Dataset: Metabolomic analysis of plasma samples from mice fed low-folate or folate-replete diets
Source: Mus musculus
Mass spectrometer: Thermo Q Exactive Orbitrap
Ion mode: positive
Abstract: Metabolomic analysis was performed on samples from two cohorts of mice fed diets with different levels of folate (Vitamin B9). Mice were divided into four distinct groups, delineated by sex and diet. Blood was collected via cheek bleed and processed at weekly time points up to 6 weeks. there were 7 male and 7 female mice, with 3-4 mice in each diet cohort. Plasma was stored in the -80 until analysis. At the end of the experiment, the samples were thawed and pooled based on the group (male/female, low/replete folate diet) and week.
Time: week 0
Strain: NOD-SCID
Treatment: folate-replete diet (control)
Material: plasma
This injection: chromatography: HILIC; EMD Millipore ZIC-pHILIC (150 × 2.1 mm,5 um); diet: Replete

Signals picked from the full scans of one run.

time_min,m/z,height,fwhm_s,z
7.90,971.143,7.3e5,8,1
7.90,968.026,4.9e5,12,-
7.90,130.050,4.8e5,13,-
7.90,967.250,3.7e5,8,-
7.90,133.061,3.4e5,20,-
7.90,845.789,3.3e5,8,-
7.90,84.044,2.5e5,12,-
7.92,162.101,9.2e5,13,-
7.92,876.028,3.4e5,30,-
7.94,972.699,7.0e5,18,-
7.94,969.252,6.3e5,19,-
7.94,873.027,5.1e5,11,-
7.94,973.030,4.6e5,5,-
7.94,795.574,4.3e5,7,-
7.94,103.039,3.6e5,11,-
7.94,868.825,3.6e5,9,-
7.94,85.028,3.3e5,12,-
7.94,967.028,3.3e5,37,-
7.94,115.087,3.0e5,18,-
7.94,242.114,2.6e5,21,-
7.94,290.269,2.6e5,24,-
7.94,869.226,2.2e5,14,-
7.94,212.016,2.1e5,30,-
7.96,794.027,7.9e5,11,-
7.96,970.031,7.4e5,18,-
7.96,871.725,6.6e5,6,-
7.96,445.165,5.7e5,17,-
7.96,871.525,5.0e5,15,-
7.96,875.928,3.8e5,37,-
7.96,966.582,3.3e5,20,-
7.96,183.074,2.3e5,9,-
7.96,109.101,1.8e5,21,-
7.96,111.055,1.7e5,52,-
7.98,874.030,9.3e5,21,-
7.98,875.828,7.5e5,8,-
7.98,969.477,6.0e5,6,-
7.98,194.118,4.5e5,152,-
7.98,972.920,4.4e5,19,-
7.98,969.921,4.2e5,10,-
7.98,102.091,4.1e5,12,-
7.98,874.231,3.8e5,20,-
7.98,123.040,2.3e5,58,-
7.98,405.199,2.2e5,52,-
7.98,84.284,1.9e5,7,-
7.98,145.105,1.8e5,11,-
7.98,97.047,1.8e5,26,-
8.00,875.729,9.0e5,23,-
8.00,972.368,6.4e5,8,-
8.00,871.926,4.8e5,14,-
8.00,331.161,3.6e5,15,-
8.00,257.150,2.9e5,24,-
8.02,873.128,8.4e5,26,1
8.02,972.808,7.2e5,21,-
8.02,927.461,6.4e5,7,-
8.04,871.829,9.7e5,7,-
8.04,190.119,5.2e5,10,-
8.04,874.830,4.2e5,26,-
8.04,927.241,4.1e5,10,-
8.04,301.083,3.8e5,11,-
8.04,128.954,3.4e5,28,-
8.04,290.160,2.6e5,8,-
8.04,150.027,2.1e5,78,-
8.04,396.916,1.8e5,26,-
8.04,142.134,1.7e5,19,-
8.04,205.086,1.6e5,45,-
8.06,129.066,7.5e5,12,-
8.08,972.478,6.2e5,27,-
8.08,871.625,5.3e5,12,2
8.08,275.074,1.4e5,8,-
8.08,231.124,1.4e5,12,-
8.10,129.102,8.1e5,13,-
8.10,175.100,3.5e5,6,-
8.10,962.246,2.5e5,10,-
8.10,156.102,2.2e5,8,-
8.10,781.554,2.0e5,15,-
8.10,204.123,1.7e5,6,-
8.10,231.134,1.3e5,6,-
8.12,315.082,8.3e5,15,1
8.12,70.065,6.6e5,12,-
8.12,158.081,5.0e5,14,-
8.12,213.064,4.8e5,13,-
8.12,206.045,2.7e5,17,-
8.12,790.275,2.5e5,13,1
8.12,212.178,2.3e5,12,-
8.14,225.121,3.4e5,12,-
8.14,219.072,3.2e5,11,-
8.14,176.105,3.2e5,13,-
8.14,386.195,2.8e5,9,-
8.14,157.097,2.3e5,17,-
8.14,344.134,2.0e5,7,-
8.14,168.138,1.5e5,39,-
8.16,414.226,5.0e5,13,-
8.16,927.127,3.0e5,8,-
8.16,140.107,2.7e5,15,-
8.16,385.129,1.9e5,11,-
8.16,128.071,1.2e5,9,-
8.18,130.086,1.0e6,18,-
8.18,803.466,2.9e5,15,-
8.18,743.791,1.8e5,17,-
8.20,708.372,3.3e5,9,-
8.20,202.180,2.0e5,45,-
8.22,853.557,3.4e5,20,-
8.22,775.555,2.8e5,8,-
8.22,365.174,2.1e5,11,-
8.22,927.463,2.0e5,8,-
8.22,743.592,2.0e5,9,-
8.22,84.081,2.0e5,13,-
8.24,244.129,7.6e5,20,-
8.24,775.390,3.5e5,9,-
8.24,972.033,3.5e5,18,-
8.24,74.024,2.9e5,12,-
8.26,793.934,3.9e5,33,-
8.26,781.221,2.9e5,9,-
8.26,423.183,2.6e5,53,-
8.26,204.009,2.4e5,6,-
8.26,676.219,2.3e5,19,-
8.26,197.129,2.3e5,11,-
8.26,210.017,2.1e5,8,-
8.26,772.584,1.8e5,14,-
8.26,252.049,1.5e5,27,-
8.28,377.141,2.0e5,6,-
8.28,75.026,1.5e5,7,-
8.28,853.309,1.5e5,8,-
8.28,74.060,1.1e5,13,-
8.30,172.067,6.1e5,12,-
8.30,289.150,5.0e5,12,-
8.30,261.144,1.7e5,9,-
8.31,343.161,3.5e5,17,-
8.31,365.143,1.7e5,12,-
8.31,87.044,1.7e5,8,-
8.31,241.155,1.5e5,33,-
8.31,657.203,1.3e5,13,-
8.33,803.231,3.9e5,11,-
8.33,213.000,3.8e5,9,-
8.33,782.222,1.3e5,8,-
8.35,988.923,5.8e5,16,-
8.35,803.409,4.6e5,6,-
8.35,871.626,3.3e5,6,-
8.35,100.076,3.2e5,18,-
8.35,975.137,2.7e5,12,-
8.35,269.111,2.2e5,9,-
8.37,743.692,3.0e5,9,-
8.37,119.090,2.1e5,12,-
8.37,440.218,1.9e5,7,-
8.37,834.816,1.7e5,14,-
8.37,793.934,1.6e5,7,-
8.37,357.093,1.2e5,6,-
8.39,277.089,1.1e6,12,-
8.39,169.036,4.9e5,9,-
8.39,243.145,4.8e5,11,-
8.39,184.064,3.6e5,13,-
8.39,803.173,3.6e5,16,-
8.39,803.349,3.5e5,15,-
8.39,890.133,2.7e5,7,-
8.39,973.249,2.1e5,11,-
8.39,853.746,2.1e5,14,-
8.39,293.063,1.6e5,7,-
8.41,302.087,3.6e5,11,-
8.41,853.369,3.5e5,22,-
8.41,383.203,3.2e5,15,-
8.41,317.174,3.0e5,18,-
8.41,988.590,2.9e5,21,-
8.41,775.306,2.8e5,18,-
8.41,889.829,2.6e5,15,-
8.41,676.174,2.3e5,16,-
8.41,348.176,2.0e5,20,-
8.41,872.025,1.9e5,19,-
8.41,110.071,1.4e5,14,-
8.41,109.101,1.4e5,25,-
8.43,334.139,7.2e5,12,-
8.43,247.058,4.2e5,8,-
8.43,803.290,3.7e5,7,-
8.43,774.220,3.3e5,14,-
8.43,910.262,2.8e5,18,-
8.43,775.223,2.8e5,14,-
8.43,276.144,2.8e5,8,-
8.43,853.683,2.3e5,13,-
8.43,889.733,2.3e5,13,-
8.43,106.090,2.2e5,12,-
8.43,794.664,2.1e5,8,-
8.43,989.144,1.8e5,23,-
8.43,269.040,1.7e5,6,-
8.43,106.115,1.3e5,9,-
8.43,74.096,1.2e5,12,-
8.45,988.701,5.5e5,8,-
8.45,271.092,5.3e5,12,-
8.45,708.229,2.9e5,11,-
8.45,156.033,2.1e5,12,-
8.45,235.092,1.8e5,5,-
8.45,136.022,1.8e5,45,-
8.45,140.118,1.7e5,15,-
8.45,676.264,1.5e5,8,-
8.47,139.050,4.5e5,14,-
8.47,988.811,4.2e5,19,-
8.47,203.103,3.6e5,16,-
8.47,989.032,3.2e5,6,-
8.47,826.268,2.8e5,11,-
8.47,339.077,1.6e5,9,-
8.47,263.000,1.4e5,5,-
8.49,181.033,7.0e5,14,-
8.49,260.124,3.4e5,18,-
8.49,219.134,2.7e5,7,-
8.49,245.113,2.0e5,11,-
8.49,258.110,1.8e5,7,-
8.49,197.007,1.5e5,9,-
8.49,362.175,1.4e5,9,-
8.49,81.045,1.2e5,7,-
8.51,176.128,8.2e5,12,-
8.51,910.329,4.0e5,7,-
8.51,188.103,3.7e5,11,-
8.51,853.245,2.6e5,12,-
8.51,652.297,2.0e5,8,-
8.51,744.726,2.0e5,11,-
8.51,284.939,1.6e5,5,-
8.51,143.118,1.3e5,8,-
8.51,178.123,1.0e5,23,-
8.53,262.128,9.2e5,9,-
8.53,744.776,3.1e5,7,-
8.53,708.277,3.0e5,19,-
8.53,715.615,2.7e5,12,-
8.53,174.076,2.6e5,22,-
8.53,212.080,2.6e5,21,-
8.53,318.166,1.4e5,5,-
8.55,148.097,6.9e5,12,-
8.55,132.066,6.9e5,13,-
8.55,219.027,2.8e5,13,-
8.55,126.091,2.7e5,15,-
8.55,823.013,1.8e5,12,-
8.55,230.122,1.7e5,38,-
8.55,233.063,1.3e5,13,-
8.57,361.171,1.1e6,11,-
8.57,651.144,3.7e5,7,1
8.57,715.666,2.9e5,15,-
8.57,988.476,2.4e5,6,-
8.57,142.086,2.0e5,34,-
8.57,749.992,1.4e5,9,-
8.57,190.107,1.4e5,12,-
8.57,231.124,1.1e5,15,-
8.59,146.081,6.3e5,13,-
8.59,247.140,4.8e5,11,-
8.59,129.066,4.2e5,12,-
8.59,853.494,4.0e5,8,-
8.59,751.394,3.8e5,8,-
8.59,126.895,3.7e5,12,-
8.59,212.109,3.3e5,16,-
8.59,124.897,3.1e5,14,-
8.59,683.134,2.5e5,14,-
8.59,248.170,1.9e5,45,-
8.59,910.194,1.3e5,8,-
8.59,814.625,1.3e5,12,-
8.59,744.342,1.2e5,11,-
8.59,199.181,1.1e5,12,-
8.61,212.013,3.4e5,39,-
8.61,318.939,2.4e5,7,-
8.61,750.044,2.2e5,12,-
8.61,750.192,2.0e5,8,-
8.61,252.144,2.0e5,14,-
8.63,322.106,4.4e5,11,-
8.63,248.113,4.0e5,11,-
8.63,159.051,3.7e5,7,-
8.63,385.003,1.8e5,20,-
8.65,313.983,5.5e5,7,-
8.65,972.477,2.5e5,17,-
8.65,332.097,2.5e5,14,-
8.65,332.134,1.7e5,5,-
8.65,391.960,1.5e5,33,-
8.65,814.688,1.5e5,12,-
8.67,379.051,2.5e5,9,-
8.67,290.134,1.5e5,9,-
8.67,308.091,1.4e5,12,-
8.69,380.048,9.7e5,10,1
8.69,822.695,2.5e5,7,-
8.69,975.281,2.3e5,12,-
8.69,884.053,2.2e5,8,-
8.69,790.995,2.1e5,18,-
8.69,822.909,1.9e5,12,-
8.69,458.026,1.3e5,6,-
8.69,975.351,1.3e5,9,-
8.71,490.120,5.5e5,12,1
8.71,276.074,1.4e5,6,-
8.72,709.072,5.5e5,9,-
8.72,749.940,1.9e5,11,-
8.72,495.061,1.8e5,5,-
8.72,552.060,1.7e5,7,-
8.72,707.074,1.4e5,7,-
8.72,249.023,1.1e5,8,-
8.74,340.047,9.6e5,9,-
8.74,499.057,8.3e5,9,-
8.74,501.054,7.4e5,8,-
8.74,497.060,6.3e5,8,-
8.74,448.050,6.1e5,8,-
8.74,336.053,5.9e5,8,-
8.74,391.053,4.8e5,7,-
8.74,285.047,4.3e5,7,-
8.74,342.044,4.1e5,8,-
8.74,450.047,3.1e5,6,-
8.74,442.059,3.0e5,7,-
8.74,287.044,2.6e5,8,-
8.74,181.038,1.7e5,5,-
8.76,446.053,1.1e6,8,-
8.76,444.056,9.2e5,8,-
8.76,717.059,6.8e5,8,-
8.76,179.041,5.3e5,8,-
8.76,177.043,4.9e5,8,-
8.76,234.097,4.1e5,8,-
8.76,719.056,3.5e5,9,-
8.76,393.050,3.4e5,8,-
8.76,315.088,2.4e5,5,-
8.76,80.948,1.9e5,12,-
8.78,162.076,1.0e6,8,-
8.78,163.060,9.6e5,6,-
8.78,127.039,7.6e5,7,-
8.78,144.066,7.3e5,10,-
8.78,97.028,6.8e5,5,-
8.78,274.092,4.5e5,9,-
8.78,503.051,3.4e5,8,-
8.78,109.028,3.2e5,5,-
8.78,130.050,2.9e5,8,-
8.78,287.129,2.5e5,7,-
8.78,368.135,2.4e5,7,-
8.78,299.135,2.0e5,10,-
8.78,300.129,1.8e5,10,-
8.80,306.030,1.1e6,6,-
8.80,213.094,7.5e5,20,-
8.80,669.179,6.3e5,19,1
8.80,323.000,6.0e5,6,-
8.80,494.079,5.4e5,6,-
8.80,704.576,3.7e5,10,-
8.80,822.961,3.6e5,9,-
8.80,333.098,3.1e5,10,-
8.80,231.098,2.7e5,8,-
8.82,218.150,1.1e6,8,-
8.82,495.076,9.7e5,6,-
8.82,217.068,8.0e5,6,-
8.82,84.044,6.3e5,8,-
8.82,751.394,5.1e5,7,-
8.82,873.934,4.9e5,8,-
8.82,406.079,4.0e5,8,-
8.82,487.182,2.9e5,6,-
8.82,304.100,2.8e5,6,-
8.84,308.114,6.6e5,8,-
8.84,385.003,4.9e5,6,-
8.84,813.619,3.2e5,12,-
8.86,744.679,1.1e6,14,-
8.86,156.070,9.8e5,6,-
8.86,652.344,9.7e5,7,-
8.86,602.189,8.5e5,24,-
8.86,714.566,5.8e5,7,-
8.86,682.039,5.0e5,12,-
8.86,868.678,4.6e5,7,-
8.86,882.107,4.2e5,7,-
8.86,874.028,4.0e5,10,-
8.86,759.212,3.8e5,7,-
8.88,789.361,8.8e5,7,-
8.88,968.695,8.0e5,24,-
8.88,875.329,6.5e5,12,-
8.88,258.002,5.4e5,7,-
8.88,373.067,4.5e5,6,-
8.88,86.096,2.9e5,13,-
8.90,715.710,1.1e6,8,-
8.90,781.863,1.1e6,9,-
8.90,873.627,1.0e6,20,-
8.90,789.619,8.1e5,9,-
8.90,259.107,8.1e5,14,-
8.90,445.163,6.0e5,14,-
8.92,681.948,1.0e6,14,-
8.92,82.052,5.3e5,22,-
8.92,970.140,5.3e5,13,-
8.94,125.000,1.1e6,14,-
8.94,683.224,1.1e6,24,-
8.94,284.106,6.7e5,15,-
8.94,468.140,5.0e5,12,-
8.94,165.095,4.0e5,16,-
8.96,156.082,1.1e6,23,-
8.96,873.428,9.5e5,16,-
8.96,389.179,8.3e5,9,-
8.96,750.042,8.1e5,35,-
8.96,87.079,7.7e5,9,-
8.96,751.344,6.4e5,18,-
8.96,747.245,6.2e5,15,-
8.96,367.164,6.0e5,15,-
8.96,258.218,5.6e5,10,-
8.96,115.050,4.3e5,8,-
8.96,93.045,4.1e5,20,-
8.98,790.835,1.0e6,12,-
8.98,72.055,9.7e5,10,-
8.98,149.117,9.2e5,69,-
8.98,771.244,5.9e5,8,-
8.98,257.998,5.7e5,6,-
8.98,968.472,5.1e5,17,-
8.98,156.085,4.2e5,17,-
8.98,111.055,4.0e5,30,-
8.99,781.762,1.1e6,7,-
8.99,750.196,1.1e6,14,-
8.99,158.081,9.1e5,23,-
8.99,875.130,7.8e5,16,-
8.99,683.131,6.1e5,12,-
8.99,803.524,5.3e5,7,-
8.99,198.124,5.2e5,10,-
9.01,318.129,1.0e6,14,-
